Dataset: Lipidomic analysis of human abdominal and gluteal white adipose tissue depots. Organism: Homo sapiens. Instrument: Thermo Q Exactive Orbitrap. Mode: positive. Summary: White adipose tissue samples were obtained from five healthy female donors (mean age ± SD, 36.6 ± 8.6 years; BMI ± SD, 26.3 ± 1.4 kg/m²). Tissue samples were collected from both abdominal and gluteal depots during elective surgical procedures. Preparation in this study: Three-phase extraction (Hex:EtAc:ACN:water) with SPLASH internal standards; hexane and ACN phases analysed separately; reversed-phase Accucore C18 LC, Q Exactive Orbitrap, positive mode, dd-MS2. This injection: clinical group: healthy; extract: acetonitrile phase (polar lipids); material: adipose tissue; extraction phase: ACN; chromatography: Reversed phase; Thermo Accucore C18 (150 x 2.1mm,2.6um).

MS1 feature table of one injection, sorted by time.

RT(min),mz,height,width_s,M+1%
7.13,464.8961,7.7e4,125,-
7.13,683.3686,7.4e4,64,-
7.13,446.8891,7.2e4,213,-
7.13,308.2803,6.8e4,154,-
7.13,257.1003,6.2e4,64,-
7.13,251.0009,6.0e4,139,-
7.13,301.9011,5.8e4,155,77
7.13,316.2128,5.6e4,125,-
7.13,480.8419,5.2e4,40,-
7.13,287.2226,4.7e4,61,-
7.17,673.5299,5.7e5,13,35
7.17,804.2659,4.9e5,8,73
7.17,355.0709,3.6e5,11,-
7.17,371.1023,3.4e5,16,30
7.17,299.0626,1.8e5,11,-
7.17,445.1216,1.5e5,13,-
7.17,317.8863,1.2e5,344,-
7.17,385.8739,1.1e5,341,-
7.17,445.3688,1.0e5,24,-
7.17,453.8624,9.2e4,301,-
7.17,400.4162,8.7e4,34,-
7.17,375.8451,7.4e4,213,-
7.17,558.4742,6.4e4,16,-
7.17,396.9081,5.7e4,90,-
7.17,477.0982,5.0e4,37,-
7.22,647.4245,2.4e5,11,-
7.22,488.8739,2.1e5,250,-
7.22,427.3585,1.2e5,18,-
7.22,713.4544,1.2e5,11,-
7.22,969.7402,8.7e4,16,74
7.22,378.9015,6.3e4,186,-
7.22,292.8643,5.6e4,66,-
7.22,417.8043,5.4e4,48,-
7.22,747.5375,5.1e4,27,-
7.22,369.2645,4.4e4,34,-
7.26,420.4061,2.4e5,42,27
7.26,556.8615,1.6e5,242,-
7.26,403.3793,7.6e4,40,-
7.26,558.4035,5.8e4,61,-
7.26,301.2939,5.4e4,96,-
7.26,340.9326,5.2e4,77,-
7.30,368.2207,5.8e4,61,-
7.30,441.8888,5.7e4,50,-
7.30,558.8587,5.1e4,69,-
7.35,359.2057,7.7e4,368,-
7.35,334.8764,5.9e4,77,-
7.39,776.5803,9.5e4,21,-
7.39,419.3525,5.9e4,11,-
7.39,746.5650,5.4e4,18,-
7.39,628.8614,4.4e4,32,-
7.44,521.8510,7.0e4,157,-
7.44,317.1157,6.6e4,117,-
7.44,442.2890,5.7e4,27,-
7.44,630.8068,4.5e4,45,-
7.48,583.3789,2.5e5,323,-
7.48,851.6381,1.1e5,11,-
7.48,376.3796,9.0e4,42,-
7.48,473.3615,8.5e4,13,-
7.48,775.5705,8.2e4,29,-
7.48,461.8307,6.4e4,136,-
7.48,915.6713,6.1e4,11,-
7.53,426.3229,1.2e5,21,52
7.53,359.3530,9.6e4,45,-
7.53,641.8393,8.2e4,237,-
7.53,859.6082,6.7e4,13,-
7.57,435.3273,2.1e5,8,-
7.57,505.3524,5.7e4,35,-
7.57,496.5105,5.4e4,48,-
7.57,760.8238,5.4e4,40,-
7.57,439.8173,5.3e4,64,-
7.57,482.8567,5.0e4,35,-
7.57,259.9164,4.5e4,27,-
7.61,420.8861,3.2e5,250,-
7.61,915.7064,1.6e5,11,66
7.61,582.3812,8.7e4,13,-
7.61,560.8736,7.2e4,203,-
7.61,478.8452,7.1e4,224,-
7.61,770.8531,5.7e4,53,-
7.61,563.8230,4.2e4,29,-
7.61,726.0243,4.1e4,24,-
7.66,427.3796,6.1e5,11,-
7.66,472.4377,4.2e5,11,-
7.66,431.3533,3.4e5,11,-
7.66,444.4062,3.1e5,13,-
7.66,556.3656,1.1e5,24,45
7.66,272.9451,9.4e4,363,-
7.66,640.8358,5.9e4,106,-
7.66,584.5263,5.4e4,45,-
7.66,252.9979,5.0e4,24,-
7.66,491.3757,4.8e4,37,-
7.70,661.5297,2.5e5,16,44
7.70,425.3640,1.8e5,53,28
7.70,470.4216,1.0e5,53,-
7.70,561.3205,7.1e4,19,-
7.70,315.2539,6.3e4,189,-
7.70,601.5248,5.8e4,98,-
7.70,587.3365,5.6e4,19,-
7.70,463.3204,5.1e4,27,-
7.70,271.1907,5.1e4,74,-
7.75,307.1911,1.1e5,56,-
7.75,802.5968,9.3e4,48,-
7.75,507.4257,8.1e4,32,-
7.75,349.0610,5.6e4,29,-
7.75,295.2129,4.6e4,45,-
7.75,326.2334,4.3e4,27,-
7.79,801.5859,8.6e4,32,-
7.79,526.3627,5.0e4,19,-
7.79,645.4713,4.8e4,19,-
7.84,535.4012,2.6e5,11,-
7.84,651.8681,8.8e4,203,-
7.84,725.5226,6.7e4,88,-
7.84,452.2350,5.5e4,40,-
7.88,461.3641,4.1e5,40,-
7.88,414.4318,2.3e5,35,27
7.88,506.4223,2.0e5,40,-
7.92,483.3459,6.5e5,35,31
7.92,804.5558,3.0e5,29,45
7.92,499.3213,1.3e5,27,-
7.92,692.8366,7.8e4,208,-
7.92,546.8332,5.9e4,123,-
7.92,532.8834,5.1e4,35,-
7.92,296.2310,4.9e4,56,-
7.92,261.0931,4.6e4,32,-
7.97,687.5454,1.4e5,24,-
7.97,352.3583,1.0e5,37,-
7.97,626.5379,7.3e4,144,-
8.01,351.1002,1.5e5,141,-
8.01,270.9783,1.0e5,266,-
8.01,479.2631,5.7e4,64,-
8.01,651.3372,5.4e4,48,-
8.01,614.8203,5.0e4,32,-
8.06,808.5147,4.4e5,11,57
8.06,566.8904,2.4e5,248,-
8.06,644.4947,6.8e4,152,-
8.06,666.4531,5.9e4,13,-
8.06,613.5613,4.9e4,24,-
8.10,870.6025,2.7e5,13,58
8.10,854.5713,2.5e5,11,-
8.10,490.4034,1.8e5,16,-
8.10,545.3830,1.1e5,21,-
8.10,778.5402,9.7e4,37,-
8.10,567.3659,5.2e4,16,-
8.15,885.5507,5.8e5,13,50
8.15,929.5146,3.8e5,11,49
8.19,881.5168,6.3e5,11,49
8.19,599.5051,6.1e5,11,-
8.19,625.5208,6.0e5,13,35
8.19,355.2850,5.5e5,27,24
8.19,859.5351,5.2e5,11,52
8.19,878.2842,4.7e5,11,86
8.19,530.4428,3.5e5,13,29
8.19,355.0707,3.1e5,16,30
8.19,903.5026,3.1e5,11,-
8.19,299.0625,1.2e5,11,-
8.19,558.4740,9.9e4,11,-
8.19,520.4372,5.9e4,16,-
8.19,287.1494,5.7e4,11,-
8.19,911.6604,5.7e4,11,-
8.24,762.5455,2.1e5,21,60
8.24,547.4927,8.9e4,40,-
8.24,834.5302,8.8e4,19,-
8.24,294.2412,5.7e4,45,-
8.24,293.1744,5.5e4,35,-
8.24,476.3088,5.4e4,112,-
8.24,269.1756,5.3e4,101,-
8.24,272.2228,5.0e4,40,-
8.28,452.2347,4.9e4,11,-
8.32,467.3179,3.5e5,13,-
8.32,462.3627,2.6e5,16,-
8.32,734.4984,2.4e5,13,45
8.32,371.1020,1.7e5,24,-
8.32,879.5774,1.6e5,19,-
8.32,654.2485,1.4e5,13,63
8.32,601.5237,1.1e5,91,-
8.32,445.1213,7.6e4,11,-
8.32,283.2272,5.2e4,66,-
8.32,514.8776,5.0e4,11,-
8.37,784.5145,4.1e5,11,45
8.37,852.5587,1.4e5,11,-
8.37,497.3617,1.0e5,37,-
8.37,811.5326,9.2e4,16,-
8.37,475.3801,7.8e4,40,-
8.37,328.3217,4.7e4,27,-
8.41,765.5153,1.6e5,13,-
8.41,584.3808,7.3e4,117,-
8.41,776.5804,6.1e4,16,-
8.41,464.8961,5.5e4,24,-
8.41,892.7984,4.9e4,40,-
8.46,497.4254,5.3e4,45,-
8.46,341.2696,5.1e4,74,-
8.46,824.7713,5.0e4,24,-
8.50,576.4670,4.0e5,16,32
8.50,569.3650,2.7e5,19,38
8.50,701.5099,1.5e5,13,-
8.50,808.5169,1.3e5,40,-
8.50,859.5172,1.3e5,11,-
8.50,726.5050,8.8e4,13,-
8.50,739.5481,8.4e4,21,-
8.50,856.5859,6.8e4,13,-
8.50,287.1493,4.7e4,40,-
